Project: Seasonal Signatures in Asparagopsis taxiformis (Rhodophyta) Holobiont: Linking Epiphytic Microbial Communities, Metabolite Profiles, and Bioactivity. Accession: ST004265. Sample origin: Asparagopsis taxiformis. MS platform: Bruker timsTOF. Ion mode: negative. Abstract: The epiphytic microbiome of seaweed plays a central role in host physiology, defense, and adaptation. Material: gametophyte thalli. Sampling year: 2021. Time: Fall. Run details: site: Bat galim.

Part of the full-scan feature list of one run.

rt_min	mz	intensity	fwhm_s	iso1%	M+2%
10.84	709.408	2.9e3	34	-	-
10.84	495.320	2.1e3	11	-	-
10.84	953.596	1.8e3	11	-	-
10.84	671.296	1.8e3	21	-	-
10.84	531.372	1.7e3	61	-	-
10.87	724.645	6.2e3	40	48	-
10.87	664.490	5.6e3	82	-	-
10.87	698.625	5.0e3	67	-	-
10.87	707.407	3.9e3	11	-	-
10.87	292.892	2.6e3	9	-	-
10.87	978.643	2.2e3	19	-	-
10.87	603.475	2.2e3	52	-	-
10.87	682.632	2.0e3	70	-	-
10.87	645.514	1.9e3	69	-	-
10.87	744.630	1.9e3	71	-	-
10.87	595.452	1.3e3	13	-	-
10.90	701.541	5.9e3	42	-	-
10.90	549.383	4.1e3	75	53	-
10.90	467.232	3.8e3	55	-	-
10.90	611.383	2.5e3	64	53	-
10.90	199.170	1.7e3	56	-	-
10.90	129.056	1.7e3	62	-	-
10.90	601.459	1.5e3	21	-	-
10.90	477.387	1.5e3	48	-	-
10.90	843.675	1.3e3	13	-	-
10.94	578.269	6.1e3	15	58	-
10.94	760.620	4.8e3	50	57	36
10.94	821.542	4.6e3	38	56	-
10.94	691.580	3.7e3	65	-	-
10.94	359.014	3.5e3	11	-	-
10.94	548.424	3.0e3	85	-	-
10.94	835.557	2.5e3	41	62	-
10.94	738.472	2.0e3	38	-	-
10.94	770.651	2.0e3	33	-	-
10.94	736.528	1.9e3	45	-	-
10.94	797.555	1.8e3	20	-	-
10.94	779.570	1.6e3	27	-	-
10.94	773.633	1.5e3	32	-	-
10.94	605.447	1.4e3	33	-	-
10.94	236.106	1.4e3	21	-	-
10.94	725.497	1.3e3	21	-	-
10.94	779.515	1.3e3	20	-	-
10.94	480.307	1.2e3	16	-	-
10.97	761.578	5.8e3	67	62	48
10.97	695.472	5.7e3	8	-	-
10.97	638.287	5.1e3	15	34	-
10.97	509.261	4.9e3	121	51	31
10.97	719.552	4.2e3	21	47	-
10.97	357.319	3.9e3	38	-	-
10.97	299.045	3.9e3	66	-	-
10.97	515.281	3.6e3	37	-	-
10.97	705.496	2.4e3	16	-	-
10.97	144.965	2.4e3	224	-	-
10.97	553.311	2.3e3	58	-	-
10.97	719.446	2.3e3	23	-	-
10.97	446.242	2.2e3	58	-	-
10.97	728.637	2.2e3	61	-	-
10.97	733.435	2.2e3	32	-	-
10.97	719.612	2.2e3	17	-	-
10.97	523.126	2.1e3	8	-	-
10.97	669.604	2.1e3	30	67	-
10.97	713.427	2.0e3	23	-	-
10.97	655.551	1.8e3	30	-	-
10.97	738.218	1.8e3	9	-	-
10.97	487.269	1.8e3	58	-	-
10.97	171.139	1.7e3	34	-	-
10.97	601.355	1.6e3	30	-	-
10.97	633.286	1.6e3	32	-	-
10.97	878.647	1.5e3	9	-	-
10.97	282.252	1.4e3	14	-	-
10.97	425.185	1.4e3	31	-	-
10.97	325.185	1.4e3	26	-	-
10.97	469.287	1.3e3	21	-	-
11.00	228.833	6.1e3	75	-	-
11.00	461.363	5.7e3	15	-	-
11.00	710.265	4.2e3	13	-	-
11.00	537.393	3.9e3	26	38	44
11.00	935.414	3.8e3	13	49	55
11.00	721.499	3.5e3	29	59	105
11.00	888.676	3.4e3	23	64	-
11.00	502.415	3.4e3	62	-	-
11.00	702.544	3.3e3	45	-	-
11.00	172.883	3.2e3	10	-	-
11.00	226.835	3.2e3	80	-	-
11.00	657.334	3.1e3	36	49	-
11.00	647.306	3.0e3	35	-	-
11.00	443.141	2.8e3	61	-	-
11.00	585.360	2.7e3	34	-	-
11.00	555.310	2.6e3	69	-	-
11.00	949.429	2.6e3	9	-	-
11.00	288.778	2.6e3	34	-	-
11.00	121.029	2.4e3	36	-	-
11.00	614.358	2.4e3	98	64	-
11.00	842.671	2.2e3	24	-	-
11.00	561.437	2.2e3	58	-	-
11.00	717.573	2.1e3	32	-	-
11.00	174.077	2.1e3	30	-	-
11.00	902.693	2.1e3	20	-	-
11.00	925.386	2.1e3	9	-	-
11.00	732.330	2.0e3	21	-	-
